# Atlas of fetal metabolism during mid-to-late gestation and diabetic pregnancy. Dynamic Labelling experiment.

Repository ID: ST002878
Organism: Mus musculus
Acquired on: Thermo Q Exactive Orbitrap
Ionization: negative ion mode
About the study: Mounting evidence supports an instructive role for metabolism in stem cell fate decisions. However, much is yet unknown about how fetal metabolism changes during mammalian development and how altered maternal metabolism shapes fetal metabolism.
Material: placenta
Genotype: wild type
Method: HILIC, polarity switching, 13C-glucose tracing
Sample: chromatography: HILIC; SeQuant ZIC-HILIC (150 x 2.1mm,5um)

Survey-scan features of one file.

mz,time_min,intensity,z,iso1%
364.0252,12.63,1.4e5,-,-
386.0072,12.63,8.1e4,-,-
196.9022,12.63,7.3e4,-,-
110.0234,12.63,5.4e4,-,-
216.0503,12.63,3.3e4,-,-
196.9090,12.63,2.1e4,-,-
313.9302,12.63,2.0e4,-,-
467.1396,12.63,1.4e4,-,-
412.8616,12.63,1.3e4,-,-
484.8782,12.63,1.3e4,-,-
131.0700,12.63,1.1e4,-,-
311.9009,12.63,1.1e4,-,-
141.0015,12.63,1.0e4,-,-
117.0544,12.63,9.9e3,-,-
215.0915,12.63,9.4e3,-,-
274.8799,12.68,2.9e4,-,-
293.8904,12.68,2.7e4,-,-
279.9060,12.68,2.5e4,-,-
258.9027,12.68,2.2e4,-,-
225.0754,12.68,1.6e4,-,-
300.9025,12.68,1.2e4,-,-
118.9314,12.68,1.1e4,-,-
209.1009,12.73,1.2e5,-,-
192.0743,12.73,5.0e4,-,-
249.0937,12.73,4.5e4,-,-
170.0921,12.73,2.6e4,-,-
315.0653,12.73,2.5e4,-,-
167.0525,12.73,1.5e4,-,-
176.8941,12.79,3.2e4,-,-
103.0387,12.79,1.1e4,-,-
175.9530,12.79,1.0e4,-,-
180.0324,12.79,1.0e4,-,-
192.9103,12.85,8.8e4,-,-
114.9327,12.85,7.8e4,-,-
118.9255,12.85,3.9e4,-,-
329.8951,12.85,1.5e4,-,-
194.9138,12.85,1.2e4,-,-
392.0308,12.85,1.1e4,-,-
238.8999,12.85,1.1e4,-,-
242.1754,12.85,8.2e3,-,-
215.0462,12.90,8.1e4,-,-
312.9027,12.90,1.5e4,-,-
347.9865,12.90,1.5e4,-,-
221.9350,12.90,1.1e4,-,-
220.9352,12.96,7.8e4,-,-
398.8717,12.96,2.6e4,-,-
236.9206,12.96,2.0e4,-,-
294.8879,12.96,1.5e4,-,-
214.9384,12.96,1.0e4,-,-
436.8564,12.96,9.9e3,-,-
99.0187,12.96,8.8e3,-,-
146.9861,12.96,7.7e3,-,-
320.8947,13.01,8.0e4,-,-
166.0458,13.01,1.7e4,-,-
458.8379,13.01,1.5e4,-,-
256.8950,13.01,1.3e4,-,-
284.0234,13.01,1.1e4,-,-
287.9108,13.01,1.0e4,-,-
200.8992,13.01,8.8e3,-,-
298.9128,13.07,7.9e4,-,-
358.8795,13.07,4.7e4,-,-
491.9895,13.07,1.2e4,-,-
218.9098,13.07,1.2e4,-,-
183.1015,13.07,1.1e4,-,-
172.0967,13.07,9.2e3,-,-
280.9023,13.12,8.5e4,-,-
134.8933,13.18,8.6e4,-,-
105.9346,13.18,6.9e4,-,-
143.9144,13.18,4.6e4,-,-
260.8918,13.18,1.0e4,-,-
209.9331,13.24,1.1e4,-,-
110.9385,13.24,1.0e4,-,-
419.8576,13.24,1.0e4,-,-
260.1285,13.24,8.7e3,-,-
208.9336,13.30,1.0e5,-,-
286.9114,13.30,6.2e4,-,-
210.9306,13.30,5.0e4,-,-
288.9083,13.30,2.9e4,-,-
417.1788,13.30,1.6e4,-,-
321.8944,13.30,1.5e4,-,-
430.8175,13.30,1.2e4,-,-
498.8304,13.30,1.1e4,-,-
196.0639,13.30,1.0e4,-,-
120.0441,13.30,8.2e3,-,-
355.0969,13.35,2.1e4,-,-
268.9008,13.35,1.3e4,-,-
357.8831,13.35,1.3e4,-,-
328.1677,13.35,1.2e4,-,-
194.9387,13.41,8.0e4,-,-
246.0565,13.41,1.7e4,-,-
122.0315,13.41,1.1e4,-,-
195.9383,13.41,9.5e3,-,-
383.9825,13.41,9.1e3,-,-
221.0810,13.41,7.5e3,-,-
496.8359,13.47,1.1e4,-,-
259.9317,13.47,9.1e3,-,-
206.0458,13.52,1.2e5,-,-
319.8982,13.52,2.2e4,-,-
280.8815,13.52,1.3e4,-,-
297.1523,13.52,1.0e4,-,-
461.0610,13.52,9.8e3,-,-
507.9615,13.52,9.7e3,-,-
164.0340,13.52,9.5e3,-,-
146.9861,13.52,7.9e3,-,-
240.8887,13.64,1.6e4,-,-
132.0554,13.64,1.4e4,-,-
114.9502,13.64,1.3e4,-,-
374.8520,13.64,1.1e4,-,-
447.9950,13.64,1.1e4,-,-
125.8988,13.64,1.0e4,-,-
231.0412,13.64,9.4e3,-,-
235.1807,13.64,9.1e3,-,-
241.1438,13.64,8.1e3,-,-
186.9322,13.64,7.5e3,-,-
329.9236,13.69,3.7e4,-,-
420.8538,13.69,3.1e4,-,-
156.9505,13.69,2.7e4,-,-
216.9210,13.69,1.5e4,-,-
415.8439,13.69,1.3e4,-,-
454.8368,13.69,1.2e4,-,-
252.9438,13.69,1.1e4,-,-
174.9645,13.69,1.1e4,-,-
432.8975,13.69,9.6e3,-,-
156.9538,13.75,6.1e4,-,-
290.0286,13.75,5.0e4,-,-
380.8613,13.75,3.5e4,-,-
330.9207,13.75,2.4e4,-,-
278.9279,13.75,8.7e3,-,-
234.9320,13.81,2.9e4,-,-
171.9990,13.81,1.1e4,-,-
153.0907,13.81,9.1e3,-,-
209.0896,13.86,2.6e4,-,-
296.8751,13.86,2.4e4,-,-
184.9368,13.86,2.1e4,-,-
316.8816,13.86,1.6e4,-,-
155.0700,13.86,1.0e4,-,-
413.9586,13.86,9.0e3,-,-
103.9976,13.86,8.2e3,-,-
184.0604,13.86,8.2e3,-,-
456.8258,13.86,7.5e3,-,-
94.9824,13.91,1.6e4,-,-
274.9244,13.91,1.5e4,-,-
192.1018,13.91,9.4e3,-,-
396.8640,13.91,9.0e3,-,-
96.9761,13.97,7.9e4,-,-
166.0605,13.97,2.1e4,-,-
154.9527,13.97,1.2e4,-,-
175.9531,13.97,8.7e3,-,-
144.0653,13.97,7.9e3,-,-
392.8622,14.02,6.7e4,1,22
352.8409,14.02,1.2e4,-,-
395.0892,14.02,1.1e4,-,-
183.1015,14.02,9.7e3,-,-
227.0916,14.02,8.3e3,-,-
328.9242,14.08,2.2e5,-,-
134.9718,14.08,7.6e4,-,-
414.8440,14.08,6.3e4,-,-
332.8956,14.08,2.9e4,-,-
251.9465,14.08,1.8e4,-,-
520.8092,14.08,1.7e4,-,-
166.0462,14.08,1.6e4,-,-
236.1238,14.08,1.6e4,-,-
250.0359,14.08,1.4e4,-,-
168.0571,14.08,1.4e4,-,-
547.9539,14.08,1.3e4,-,-
452.7999,14.08,1.2e4,-,-
432.8545,14.08,8.3e3,-,-
314.8852,14.14,1.6e5,-,-
220.8862,14.14,1.6e4,-,-
330.8590,14.14,1.6e4,-,-
256.9144,14.14,1.5e4,-,-
172.9279,14.14,1.5e4,-,-
370.8513,14.14,1.4e4,-,-
222.9257,14.14,1.4e4,-,-
166.0473,14.14,1.4e4,-,-
262.9187,14.14,1.2e4,-,-
158.0810,14.14,1.0e4,-,-
100.0391,14.14,9.9e3,-,-
154.9584,14.20,1.3e5,-,-
172.9689,14.20,7.8e4,-,-
354.8773,14.20,6.7e4,-,-
436.8260,14.20,5.2e4,1,34
360.8869,14.20,3.5e4,-,-
219.9389,14.20,2.1e4,-,-
337.8664,14.20,1.6e4,-,-
255.9179,14.20,1.5e4,-,-
214.9254,14.20,1.1e4,-,-
492.7922,14.20,1.1e4,-,-
226.1076,14.20,8.0e3,-,-
250.9469,14.25,1.6e5,-,-
315.8845,14.25,2.7e4,-,-
322.8839,14.25,1.1e4,-,-
536.7841,14.25,1.1e4,-,-
569.9360,14.25,9.9e3,-,-
336.8672,14.31,8.6e4,-,-
232.9359,14.31,5.3e4,-,-
272.0180,14.31,2.9e4,-,-
270.8926,14.31,9.5e3,-,-
210.9306,14.31,9.4e3,-,-
369.8873,14.31,8.9e3,-,-
422.8423,14.31,8.0e3,-,-
393.9556,14.36,2.5e4,-,-
327.9843,14.36,2.4e4,-,-
171.0763,14.36,1.0e4,-,-
95.9843,14.48,1.1e4,-,-
160.9683,14.48,7.8e3,-,-
254.9183,14.53,1.5e5,-,-
176.9404,14.53,3.1e4,-,-
476.8182,14.53,2.9e4,-,-
392.8337,14.53,1.8e4,-,-
433.9479,14.53,1.7e4,-,-
260.8791,14.53,1.3e4,-,-
182.9302,14.53,1.2e4,-,-
336.9846,14.53,9.3e3,-,-
312.0104,14.59,1.2e5,1,7
376.8594,14.59,8.5e4,-,-
194.9512,14.59,6.3e4,-,-
260.9283,14.59,3.3e4,-,-
276.9005,14.59,3.0e4,-,-
146.9646,14.59,1.8e4,-,-
326.8507,14.59,1.8e4,-,-
385.8599,14.59,1.6e4,-,-
499.9197,14.59,1.3e4,-,-
206.9103,14.59,1.2e4,-,-
277.1439,14.59,7.8e3,-,-
204.9122,14.65,1.8e5,-,-
294.9108,14.65,4.7e4,-,-
178.9328,14.65,4.2e4,-,-
460.8459,14.65,2.3e4,-,-
282.9103,14.65,2.1e4,-,-
416.8526,14.65,2.0e4,-,-
542.7908,14.65,1.8e4,-,-
498.7988,14.65,1.7e4,-,-
442.8322,14.65,1.5e4,-,-
366.8426,14.65,1.4e4,-,-
187.9332,14.65,1.2e4,-,-
362.8771,14.65,1.1e4,-,-
526.8167,14.65,1.1e4,-,-
253.1438,14.65,1.1e4,-,-
539.9115,14.65,1.0e4,-,-
244.9050,14.70,1.8e5,-,-
224.9148,14.70,5.9e4,-,-
316.8925,14.70,3.9e4,-,-
321.0106,14.70,3.8e4,-,-
234.9439,14.70,3.5e4,-,-
198.9355,14.70,2.3e4,-,-
342.8716,14.70,1.9e4,-,-
426.8583,14.70,1.8e4,-,-
604.7632,14.70,1.4e4,-,-
246.9031,14.70,1.2e4,-,-
224.9055,14.70,9.1e3,-,-
116.0784,14.70,9.0e3,-,-
377.9818,14.76,1.1e5,-,-
417.9743,14.76,8.3e4,-,-
293.8980,14.76,4.9e4,-,-
304.9001,14.76,4.6e4,-,-
482.8234,14.76,3.9e4,-,-
382.8640,14.76,3.6e4,-,-
253.9054,14.76,2.6e4,-,-
292.1912,14.76,2.0e4,-,-
426.9743,14.76,2.0e4,-,-
363.8659,14.76,1.9e4,-,-
450.8282,14.76,1.6e4,-,-
466.9667,14.76,1.5e4,-,-
220.9176,14.76,1.3e4,-,-
605.8836,14.76,1.3e4,-,-
512.8303,14.76,1.1e4,-,-
125.0594,14.76,9.5e3,-,-
291.9105,14.76,9.1e3,-,-
464.8113,14.76,9.1e3,-,-
350.8690,14.82,1.7e5,-,-
310.8768,14.82,1.7e5,-,-
483.9457,14.82,6.2e4,-,-
264.9077,14.82,4.1e4,-,-
120.9951,14.82,3.2e4,-,-
448.8361,14.82,3.1e4,-,-
361.0031,14.82,2.4e4,-,-
343.8697,14.82,2.4e4,-,-
300.9158,14.82,2.2e4,-,-
504.8030,14.82,1.6e4,-,-
449.8330,14.82,1.5e4,-,-
582.7829,14.82,1.4e4,-,-
570.7768,14.82,1.2e4,-,-
216.9332,14.82,1.2e4,-,-
328.8888,14.82,1.2e4,-,-
432.8142,14.82,1.1e4,-,-
589.9097,14.87,6.1e4,-,-
370.8714,14.87,4.4e4,-,-
556.7928,14.87,2.9e4,-,-
246.8972,14.87,2.3e4,-,-
596.7844,14.87,1.7e4,-,-
460.8240,14.87,1.5e4,-,-
132.0554,14.87,1.4e4,-,-
238.9283,14.87,1.4e4,-,-
422.8571,14.87,1.4e4,-,-
417.8449,14.87,1.4e4,-,-
352.0025,14.87,1.4e4,-,-
434.8537,14.93,6.8e4,-,-
436.8434,14.93,4.7e4,-,-
485.8223,14.93,1.6e4,-,-
493.8100,14.93,1.6e4,-,-
441.8460,14.93,1.4e4,-,-
419.8511,14.93,1.4e4,-,-
335.8823,14.93,1.4e4,-,-
89.0414,14.93,1.3e4,-,-
373.8839,14.93,1.3e4,-,-
330.8793,14.93,1.3e4,-,-
513.8057,14.93,1.2e4,-,-
469.8289,14.93,1.1e4,-,-
474.8465,14.99,4.9e4,-,-
359.8692,14.99,4.0e4,-,-
488.8275,14.99,3.2e4,-,-
695.8737,14.99,3.1e4,-,-
406.8798,14.99,2.7e4,-,-
534.8124,14.99,2.4e4,-,-
286.8897,14.99,2.2e4,-,-
458.8245,14.99,2.1e4,-,-
352.8605,14.99,1.7e4,-,-
388.8636,14.99,1.6e4,-,-
538.8039,14.99,1.5e4,-,-
644.7677,14.99,1.5e4,-,-
227.9470,14.99,1.2e4,-,-
532.9384,14.99,1.2e4,-,-
180.9249,14.99,1.2e4,-,-
183.1014,14.99,9.3e3,-,-
523.9380,15.04,5.2e4,-,-
465.8334,15.04,2.8e4,-,-
588.7889,15.04,2.4e4,-,-
662.7562,15.04,2.2e4,-,-
452.8364,15.04,2.2e4,-,-
391.8666,15.04,2.1e4,-,-
558.8001,15.04,1.7e4,-,-
366.8872,15.04,1.4e4,-,-
446.8366,15.04,1.4e4,-,-
178.0531,15.04,1.3e4,-,-
472.8514,15.04,1.2e4,-,-
684.7375,15.04,8.9e3,-,-
416.8405,15.09,1.9e5,-,-
629.9023,15.09,4.6e4,-,-
331.8928,15.09,3.6e4,-,-
591.7862,15.09,1.9e4,-,-
735.8662,15.09,1.8e4,-,-
472.8321,15.09,1.8e4,-,-
332.9003,15.09,1.4e4,-,-
431.8573,15.09,1.4e4,-,-
425.8484,15.09,1.4e4,-,-
418.8384,15.09,1.3e4,-,-
160.9481,15.09,1.2e4,-,-
549.7961,15.09,1.2e4,-,-
409.3571,15.09,1.1e4,-,-
522.8036,15.15,7.1e4,-,-
540.8180,15.15,6.0e4,-,-
372.8922,15.15,4.6e4,-,-
646.7828,15.15,4.0e4,-,-
670.7542,15.15,1.9e4,-,-
340.9082,15.15,1.8e4,-,-
399.8622,15.15,1.7e4,-,-
411.8625,15.15,1.7e4,-,-
564.7889,15.15,1.7e4,-,-
801.8379,15.15,1.5e4,-,-
139.9742,15.15,1.4e4,-,-
169.1221,15.15,1.1e4,-,-
599.7750,15.15,1.1e4,-,-
456.8332,15.20,1.1e5,-,-
438.8638,15.20,2.9e4,-,-
505.8242,15.20,1.6e4,-,-
94.9824,15.20,1.5e4,-,-
528.8197,15.20,1.4e4,-,-
840.6968,15.26,7.5e4,-,-
375.8675,15.26,6.5e4,-,-
562.7968,15.26,6.3e4,-,-
351.8889,15.26,5.3e4,-,-
306.9208,15.26,4.0e4,-,-
668.7621,15.26,4.0e4,-,-
404.8709,15.26,3.5e4,-,-
478.8563,15.26,3.0e4,-,-
774.7253,15.26,2.7e4,-,-
461.8363,15.26,2.5e4,-,-
412.8846,15.26,2.5e4,-,-
594.7928,15.26,2.3e4,-,-
210.0798,15.26,2.3e4,-,-
428.8517,15.26,1.9e4,-,-
280.9417,15.26,1.8e4,-,-
988.6464,15.26,1.8e4,-,-
595.7835,15.26,1.6e4,-,-
403.8736,15.26,1.5e4,-,-
385.3757,15.26,1.2e4,-,-
408.8533,15.32,1.0e5,-,-
384.8747,15.32,8.5e4,-,-
580.8111,15.32,6.4e4,-,-
946.6604,15.32,5.8e4,-,-
417.8606,15.32,3.4e4,-,-
109.9846,15.32,2.9e4,-,-
91.6367,15.32,2.2e4,-,-
78.9655,15.32,2.0e4,-,-
396.8613,15.32,2.0e4,-,-
700.7539,15.32,1.9e4,-,-
439.8612,15.32,1.8e4,-,-
437.8570,15.32,1.5e4,-,-
942.6925,15.32,1.3e4,-,-
